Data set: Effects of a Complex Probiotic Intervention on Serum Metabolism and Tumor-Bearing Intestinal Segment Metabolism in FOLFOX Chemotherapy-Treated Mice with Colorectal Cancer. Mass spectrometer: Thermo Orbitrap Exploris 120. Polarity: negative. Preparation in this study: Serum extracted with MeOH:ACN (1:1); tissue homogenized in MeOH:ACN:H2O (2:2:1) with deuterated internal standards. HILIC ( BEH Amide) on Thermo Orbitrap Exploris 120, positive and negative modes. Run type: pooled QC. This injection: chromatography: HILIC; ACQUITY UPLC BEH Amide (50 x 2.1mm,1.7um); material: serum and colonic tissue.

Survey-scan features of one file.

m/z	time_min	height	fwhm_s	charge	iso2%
595.769	4.30	2.2e5	5	2	-
229.010	4.30	3.7e4	3	-	-
175.024	4.32	8.5e5	4	1	-
157.014	4.32	8.7e4	4	-	-
141.016	4.34	9.1e5	10	-	-
101.024	4.34	3.7e5	3	-	-
88.988	4.39	5.1e5	6	-	-
794.823	4.40	2.1e5	3	2	-
616.192	4.40	9.9e4	3	2	-
274.975	4.40	2.9e4	29	-	-
575.749	4.40	2.7e4	6	-	-
275.088	4.41	3.0e4	4	-	-
673.280	4.44	9.5e4	2	2	-
246.980	4.44	2.9e4	29	-	-
695.792	4.44	2.9e4	3	-	-
710.815	4.45	3.3e5	4	2	-
660.291	4.45	2.0e5	3	2	-
158.993	4.45	1.8e5	4	-	-
239.039	4.48	8.9e4	38	-	-
494.682	4.49	3.4e4	6	2	-
174.988	4.51	1.7e5	18	-	-
781.317	4.52	6.7e5	4	2	-
520.542	4.52	7.0e4	2	-	-
792.308	4.52	5.4e4	3	-	-
803.829	4.55	2.0e5	2	-	-
305.022	4.55	2.8e4	41	-	-
141.016	4.56	1.2e6	7	-	-
829.842	4.56	2.8e5	4	2	-
545.565	4.56	1.9e5	5	3	-
117.019	4.56	1.7e5	20	-	-
90.984	4.56	1.4e5	4	-	-
115.003	4.56	1.4e5	24	-	-
840.833	4.56	1.1e5	4	2	-
91.040	4.56	1.0e5	4	-	-
837.828	4.56	9.2e4	3	2	-
848.819	4.56	8.0e4	4	2	-
91.095	4.56	4.8e4	4	-	-
859.810	4.56	3.5e4	5	2	-
203.103	4.56	3.1e4	15	-	-
878.829	4.56	3.0e4	4	-	-
768.327	4.57	8.8e5	4	2	-
196.994	4.57	1.3e5	63	-	-
787.316	4.57	8.0e4	5	2	-
779.319	4.57	6.8e4	3	2	-
511.883	4.57	6.3e4	4	3	-
259.022	4.57	5.9e4	9	-	-
859.368	4.57	4.9e4	2	-	-
851.822	4.57	4.4e4	3	2	-
178.983	4.57	3.9e4	51	-	-
154.975	4.57	3.8e4	14	-	-
85.370	4.57	3.5e4	4	-	-
381.008	4.57	2.8e4	33	-	-
796.322	4.58	1.5e5	4	2	-
143.991	4.58	7.9e4	41	-	-
673.704	4.58	5.5e4	5	2	-
373.042	4.58	3.7e4	15	-	-
299.005	4.58	3.3e4	40	-	-
133.014	4.60	1.7e6	20	-	-
101.024	4.60	7.8e5	8	1	-
116.928	4.60	3.9e5	21	-	-
896.901	4.60	2.6e5	5	2	-
967.911	4.60	7.5e4	12	-	-
1089.025	4.60	5.7e4	17	-	-
1088.277	4.60	4.3e4	6	2	-
870.819	4.60	4.1e4	6	-	-
211.971	4.60	3.5e4	38	-	-
89.991	4.60	3.2e4	16	-	-
147.029	4.61	1.1e5	50	-	-
846.378	4.61	3.8e4	4	2	-
804.320	4.62	5.6e5	3	2	-
161.009	4.62	4.8e4	26	-	-
815.310	4.62	4.2e4	3	-	-
870.920	4.62	3.3e4	5	-	-
360.951	4.62	3.2e4	17	-	-
195.050	4.63	1.3e5	52	-	-
1088.526	4.63	6.0e4	21	-	-
242.079	4.63	4.6e4	7	-	-
1088.401	4.63	4.5e4	11	2	-
968.021	4.63	4.0e4	8	-	-
302.146	4.63	3.9e4	7	-	-
967.244	4.63	3.8e4	5	3	-
163.024	4.63	3.8e4	26	-	-
967.466	4.65	7.4e4	7	-	-
871.020	4.65	3.7e4	11	-	-
141.016	4.66	9.0e5	3	-	-
967.355	4.66	4.4e4	13	-	-
283.974	4.66	4.0e4	18	-	-
870.719	4.66	3.6e4	7	-	-
968.135	4.66	3.0e4	21	-	-
101.024	4.67	6.0e5	3	-	-
274.140	4.67	7.7e4	9	-	-
871.120	4.67	3.4e4	8	-	-
304.999	4.67	3.4e4	19	-	-
1090.780	4.67	3.3e4	8	-	-
824.250	4.70	1.8e5	4	2	-
1088.650	4.70	7.6e4	11	-	-
239.016	4.70	2.8e4	23	-	-
425.079	4.71	9.5e4	17	1	-
368.058	4.71	3.1e4	19	-	-
274.989	4.71	2.7e4	24	-	-
88.988	4.72	1.0e6	9	-	-
141.016	4.72	9.4e5	3	-	-
101.024	4.72	5.5e5	12	-	-
154.062	4.72	3.3e5	47	1	-
967.688	4.72	7.7e4	14	-	-
236.064	4.72	3.3e4	28	-	-
270.002	4.74	4.4e4	41	-	-
365.041	4.74	4.4e4	8	-	-
305.067	4.75	2.6e4	8	-	-
118.998	4.76	4.2e4	21	-	-
298.931	4.76	3.1e4	13	-	-
340.930	4.77	1.0e5	17	-	-
611.143	4.77	8.5e4	13	1	-
372.969	4.79	1.7e5	10	1	8
112.040	4.79	3.7e4	50	-	-
181.014	4.79	3.3e4	43	-	-
205.035	4.80	8.7e4	19	-	-
178.972	4.80	4.5e4	27	-	-
283.256	4.80	3.4e4	16	-	-
131.071	4.80	2.7e4	16	-	-
116.928	4.81	7.5e5	13	-	-
294.992	4.81	3.7e5	13	1	4
111.008	4.81	3.6e5	12	1	-
293.996	4.81	9.8e4	12	-	-
87.008	4.81	8.1e4	35	-	-
282.958	4.81	2.8e4	13	-	-
121.029	4.82	7.3e4	49	-	-
213.085	4.82	4.8e4	10	-	-
385.006	4.82	3.9e4	11	-	-
1089.151	4.82	3.8e4	25	-	-
1089.277	4.82	3.8e4	10	-	-
337.039	4.82	3.7e4	11	-	-
415.016	4.82	3.5e4	10	-	-
96.969	4.84	2.9e5	30	-	-
131.082	4.84	2.5e5	17	-	-
78.959	4.84	4.9e4	17	-	-
90.027	4.84	4.8e4	45	-	-
371.973	4.84	4.3e4	11	-	-
202.026	4.84	3.5e4	43	-	-
254.014	4.85	3.6e4	63	-	-
305.047	4.85	3.4e4	10	-	-
216.059	4.86	3.9e4	8	-	-
191.010	4.87	5.6e4	16	-	-
173.104	4.88	4.2e5	18	-	-
174.946	4.88	7.4e4	30	-	-
293.062	4.88	3.9e4	12	-	-
258.081	4.90	3.2e4	33	-	-
255.106	4.91	7.2e4	29	-	-
253.987	4.91	3.2e4	34	-	-
307.150	4.92	1.0e5	23	-	-
174.107	4.92	2.9e4	14	-	-
355.977	4.93	1.7e5	25	-	-
433.954	4.93	3.4e4	25	-	-
242.051	4.93	3.3e4	15	-	-
341.191	4.93	3.0e4	11	-	-
278.000	4.95	4.9e5	25	-	-
398.122	4.95	9.1e4	17	1	-
1088.651	4.95	5.9e4	4	-	-
320.047	4.95	4.8e4	17	-	-
145.098	4.96	6.5e5	9	1	-
330.031	4.96	6.3e4	20	-	-
265.056	4.96	4.1e4	17	-	-
968.023	4.96	3.3e4	10	-	-
279.996	4.96	3.1e4	27	-	-
278.999	4.99	4.8e4	20	-	-
319.062	5.01	1.1e5	21	-	-
356.170	5.01	5.6e4	48	-	-
870.819	5.01	2.8e4	7	-	-
325.966	5.02	1.2e5	23	-	-
230.075	5.02	8.6e4	31	-	-
348.041	5.02	5.4e4	36	-	-
248.988	5.02	4.0e4	21	-	-
247.989	5.03	3.8e5	27	-	-
307.956	5.03	4.7e4	24	-	-
145.098	5.04	5.1e5	10	-	-
135.045	5.04	2.8e4	48	-	-
141.016	5.06	7.0e5	3	-	-
295.919	5.06	1.2e5	31	-	-
403.943	5.06	4.1e4	24	-	-
313.185	5.06	3.1e4	17	-	-
249.986	5.07	3.1e4	20	-	-
373.897	5.08	7.9e4	24	-	-
129.055	5.08	3.2e4	50	-	-
313.930	5.09	1.4e6	33	-	-
116.928	5.09	8.5e5	4	-	-
237.957	5.09	3.5e4	36	-	-
283.255	5.09	3.4e4	11	-	-
134.047	5.09	2.7e4	46	-	-
235.953	5.10	2.0e6	44	-	-
149.046	5.10	4.2e4	50	-	-
161.913	5.12	7.4e4	30	-	-
125.024	5.12	3.3e4	43	-	-
99.008	5.12	2.8e4	46	-	-
88.988	5.13	4.3e5	11	-	-
103.040	5.13	4.2e5	28	-	-
227.004	5.13	9.6e4	40	-	-
134.894	5.13	6.7e4	43	-	-
314.857	5.13	4.8e4	17	-	-
234.913	5.13	4.7e4	29	-	-
75.008	5.13	4.0e4	13	-	-
